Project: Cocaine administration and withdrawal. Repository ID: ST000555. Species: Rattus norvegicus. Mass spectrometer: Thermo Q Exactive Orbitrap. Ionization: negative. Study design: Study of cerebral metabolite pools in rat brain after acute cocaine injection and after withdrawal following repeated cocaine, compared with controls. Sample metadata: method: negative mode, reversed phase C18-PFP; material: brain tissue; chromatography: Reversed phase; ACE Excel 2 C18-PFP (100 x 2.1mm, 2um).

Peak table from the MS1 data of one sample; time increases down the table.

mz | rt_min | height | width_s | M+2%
953.3 | 5.31 | 2.9e4 | 2 | -
894.6 | 5.31 | 2.5e4 | 3 | -
870.1 | 5.31 | 2.5e4 | 2 | -
366.6 | 5.31 | 2.5e4 | 2 | -
680.3 | 5.31 | 2.0e4 | 2 | -
962.9 | 5.31 | 1.8e4 | 2 | -
835.6 | 5.31 | 1.8e4 | 4 | -
713.6 | 5.31 | 1.6e4 | 4 | -
552.9 | 5.31 | 1.6e4 | 5 | -
933.1 | 5.31 | 1.5e4 | 3 | -
459.6 | 5.31 | 1.4e4 | 2 | -
934.7 | 5.31 | 1.0e4 | 3 | -
950.3 | 5.31 | 9.7e3 | 3 | -
317.3 | 5.31 | 8.1e3 | 3 | -
560.4 | 5.32 | 3.7e4 | 2 | -
625.5 | 5.32 | 3.0e4 | 2 | -
527.4 | 5.32 | 2.9e4 | 3 | -
949.7 | 5.32 | 2.8e4 | 2 | -
360.5 | 5.32 | 2.4e4 | 4 | -
759.4 | 5.32 | 2.2e4 | 5 | -
495.3 | 5.32 | 1.9e4 | 2 | -
915.3 | 5.32 | 1.7e4 | 4 | -
672.6 | 5.32 | 1.5e4 | 2 | -
334.4 | 5.32 | 1.4e4 | 4 | -
405.3 | 5.32 | 1.3e4 | 3 | -
472.2 | 5.32 | 1.3e4 | 5 | -
307.2 | 5.32 | 1.3e4 | 5 | -
413.2 | 5.32 | 1.1e4 | 1 | -
941.2 | 5.32 | 6.3e3 | 4 | -
403.3 | 5.33 | 3.9e4 | 4 | -
399.2 | 5.33 | 3.7e4 | 2 | -
858.5 | 5.33 | 3.5e4 | 8 | -
281.3 | 5.33 | 3.1e4 | 6 | -
295.4 | 5.33 | 2.7e4 | 2 | -
636.5 | 5.33 | 2.4e4 | 2 | -
427.4 | 5.33 | 1.6e4 | 5 | -
943.2 | 5.33 | 1.2e4 | 4 | -
477.2 | 5.33 | 1.1e4 | 6 | -
219.1 | 5.33 | 1.1e4 | 2 | -
948.0 | 5.33 | 1.1e4 | 4 | -
492.5 | 5.33 | 1.0e4 | 3 | -
537.3 | 5.33 | 8.2e3 | 3 | -
341.2 | 5.33 | 3.5e4 | 3 | -
519.0 | 5.33 | 3.4e4 | 2 | -
809.4 | 5.33 | 2.8e4 | 4 | -
337.0 | 5.33 | 2.5e4 | 2 | -
731.3 | 5.33 | 2.3e4 | 3 | -
836.4 | 5.33 | 2.2e4 | 3 | -
972.9 | 5.33 | 2.1e4 | 4 | -
960.1 | 5.33 | 1.7e4 | 3 | -
919.3 | 5.33 | 1.4e4 | 4 | -
717.8 | 5.34 | 3.9e4 | 3 | -
726.9 | 5.34 | 3.0e4 | 2 | -
641.4 | 5.34 | 2.6e4 | 1 | -
774.5 | 5.34 | 2.1e4 | 4 | -
863.7 | 5.34 | 1.9e4 | 4 | -
833.5 | 5.34 | 1.8e4 | 2 | -
199.2 | 5.34 | 1.7e4 | 3 | -
410.4 | 5.34 | 1.4e4 | 4 | -
467.4 | 5.34 | 1.3e4 | 4 | -
789.3 | 5.34 | 1.0e4 | 4 | -
271.4 | 5.35 | 3.6e4 | 3 | -
807.6 | 5.35 | 2.6e4 | 3 | -
684.4 | 5.35 | 2.5e4 | 2 | -
897.9 | 5.35 | 2.5e4 | 2 | -
571.8 | 5.35 | 2.4e4 | 4 | -
542.4 | 5.35 | 2.4e4 | 2 | -
811.6 | 5.35 | 2.0e4 | 11 | -
351.2 | 5.35 | 1.7e4 | 4 | -
930.2 | 5.35 | 2.9e4 | 2 | -
896.1 | 5.35 | 2.7e4 | 3 | -
727.7 | 5.35 | 2.4e4 | 6 | -
284.3 | 5.35 | 2.1e4 | 7 | -
944.6 | 5.35 | 2.1e4 | 3 | -
801.6 | 5.35 | 1.9e4 | 6 | -
338.3 | 5.35 | 1.8e4 | 2 | -
407.2 | 5.35 | 1.3e4 | 4 | -
250.3 | 5.35 | 1.2e4 | 2 | -
978.7 | 5.36 | 2.3e4 | 2 | -
922.4 | 5.36 | 2.0e4 | 3 | -
404.3 | 5.36 | 1.6e4 | 2 | -
920.3 | 5.36 | 1.5e4 | 5 | -
129.1 | 5.37 | 1.2e4 | 6 | -
517.3 | 5.37 | 3.9e4 | 2 | -
415.2 | 5.37 | 2.7e4 | 4 | -
293.3 | 5.37 | 2.3e4 | 2 | -
393.5 | 5.37 | 2.2e4 | 4 | -
573.2 | 5.37 | 2.1e4 | 2 | -
790.4 | 5.37 | 2.0e4 | 6 | -
720.7 | 5.37 | 1.9e4 | 2 | -
433.3 | 5.37 | 1.6e4 | 3 | -
471.1 | 5.37 | 1.4e4 | 3 | -
844.8 | 5.37 | 1.4e4 | 7 | -
903.5 | 5.38 | 3.8e4 | 6 | -
863.4 | 5.38 | 3.7e4 | 2 | -
673.8 | 5.38 | 3.6e4 | 5 | -
926.3 | 5.38 | 3.6e4 | 4 | -
414.9 | 5.38 | 3.4e4 | 2 | -
710.4 | 5.38 | 2.7e4 | 3 | -
411.4 | 5.38 | 2.5e4 | 3 | -
385.3 | 5.38 | 2.3e4 | 2 | -
773.7 | 5.38 | 2.0e4 | 4 | -
868.7 | 5.38 | 2.0e4 | 5 | -
626.2 | 5.38 | 1.6e4 | 2 | -
183.2 | 5.38 | 1.0e4 | 3 | -
862.2 | 5.39 | 3.8e4 | 3 | -
387.0 | 5.39 | 3.8e4 | 1 | -
452.4 | 5.39 | 3.3e4 | 2 | -
704.8 | 5.39 | 3.0e4 | 2 | -
575.1 | 5.39 | 2.8e4 | 3 | -
157.2 | 5.39 | 2.8e4 | 2 | -
513.4 | 5.39 | 2.5e4 | 3 | -
625.2 | 5.39 | 2.2e4 | 4 | -
364.2 | 5.39 | 2.1e4 | 4 | -
725.3 | 5.39 | 2.0e4 | 3 | -
389.2 | 5.39 | 1.9e4 | 4 | -
209.1 | 5.39 | 1.3e4 | 4 | -
563.9 | 5.39 | 1.1e4 | 4 | -
261.3 | 5.39 | 1.1e4 | 3 | -
692.3 | 5.39 | 2.6e4 | 2 | -
457.3 | 5.39 | 2.5e4 | 3 | -
656.2 | 5.39 | 1.4e4 | 3 | -
901.4 | 5.40 | 3.8e4 | 5 | -
535.4 | 5.40 | 3.1e4 | 1 | -
593.4 | 5.40 | 3.0e4 | 2 | -
313.2 | 5.40 | 2.9e4 | 4 | -
850.5 | 5.40 | 2.4e4 | 3 | -
622.5 | 5.40 | 2.3e4 | 3 | -
369.4 | 5.40 | 2.1e4 | 2 | -
518.6 | 5.40 | 1.8e4 | 3 | -
469.5 | 5.40 | 1.1e4 | 3 | -
382.6 | 5.40 | 8.0e3 | 2 | -
976.4 | 5.41 | 3.2e4 | 2 | -
681.6 | 5.41 | 2.8e4 | 1 | -
472.3 | 5.41 | 2.5e4 | 3 | -
373.4 | 5.41 | 2.4e4 | 3 | -
376.1 | 5.41 | 2.3e4 | 2 | -
184.1 | 5.41 | 2.0e4 | 3 | -
463.1 | 5.41 | 1.9e4 | 2 | -
480.5 | 5.41 | 1.8e4 | 1 | -
165.1 | 5.41 | 1.6e4 | 3 | -
929.4 | 5.41 | 1.5e4 | 5 | -
203.2 | 5.41 | 1.1e4 | 3 | -
375.1 | 5.41 | 3.8e4 | 2 | -
733.8 | 5.41 | 1.3e4 | 1 | -
993.5 | 5.41 | 1.2e4 | 3 | -
529.3 | 5.41 | 7.5e3 | 1 | -
884.1 | 5.42 | 3.9e4 | 2 | -
341.3 | 5.42 | 3.3e4 | 2 | -
634.4 | 5.42 | 3.7e4 | 3 | -
826.7 | 5.42 | 3.1e4 | 3 | -
404.4 | 5.42 | 1.8e4 | 3 | -
431.3 | 5.42 | 1.5e4 | 3 | -
815.6 | 5.43 | 3.9e4 | 3 | -
674.4 | 5.43 | 3.6e4 | 3 | -
906.4 | 5.43 | 3.5e4 | 2 | -
158.9 | 5.43 | 3.3e4 | 3 | -
730.2 | 5.43 | 3.2e4 | 4 | -
415.2 | 5.43 | 3.0e4 | 2 | -
600.9 | 5.43 | 2.9e4 | 2 | -
393.0 | 5.43 | 2.9e4 | 3 | -
637.1 | 5.43 | 2.7e4 | 8 | -
405.4 | 5.43 | 2.4e4 | 4 | -
917.9 | 5.43 | 1.9e4 | 2 | -
904.5 | 5.43 | 1.4e4 | 2 | -
738.5 | 5.43 | 1.3e4 | 2 | -
115.0 | 5.44 | 3.6e4 | 3 | -
702.3 | 5.44 | 3.1e4 | 5 | -
417.2 | 5.44 | 2.5e4 | 3 | -
698.5 | 5.44 | 2.4e4 | 3 | -
425.1 | 5.44 | 2.4e4 | 2 | -
289.1 | 5.44 | 2.1e4 | 2 | -
744.6 | 5.44 | 2.0e4 | 2 | -
898.1 | 5.44 | 1.1e4 | 3 | -
916.2 | 5.45 | 3.8e4 | 3 | -
836.5 | 5.45 | 3.7e4 | 3 | -
758.5 | 5.45 | 3.1e4 | 2 | -
157.1 | 5.45 | 2.6e4 | 2 | -
367.1 | 5.45 | 2.5e4 | 4 | -
101.1 | 5.45 | 2.1e4 | 2 | -
361.2 | 5.45 | 1.6e4 | 2 | -
199.3 | 5.45 | 1.5e4 | 2 | -
89.0 | 5.45 | 1.5e4 | 3 | -
938.7 | 5.45 | 2.8e4 | 2 | -
827.6 | 5.45 | 2.3e4 | 3 | -
923.4 | 5.46 | 3.0e4 | 3 | -
835.4 | 5.46 | 2.7e4 | 3 | -
243.2 | 5.46 | 2.5e4 | 4 | -
397.5 | 5.46 | 2.4e4 | 2 | -
756.4 | 5.46 | 2.3e4 | 4 | -
900.4 | 5.47 | 4.0e4 | 15 | -
380.0 | 5.47 | 3.9e4 | 1 | -
627.1 | 5.47 | 3.8e4 | 3 | -
213.1 | 5.47 | 3.5e4 | 4 | -
682.4 | 5.47 | 2.6e4 | 3 | -
388.1 | 5.47 | 2.1e4 | 2 | -
355.4 | 5.47 | 2.0e4 | 2 | -
321.1 | 5.47 | 1.7e4 | 3 | -
581.3 | 5.47 | 1.2e4 | 3 | -
946.2 | 5.47 | 1.2e4 | 4 | -
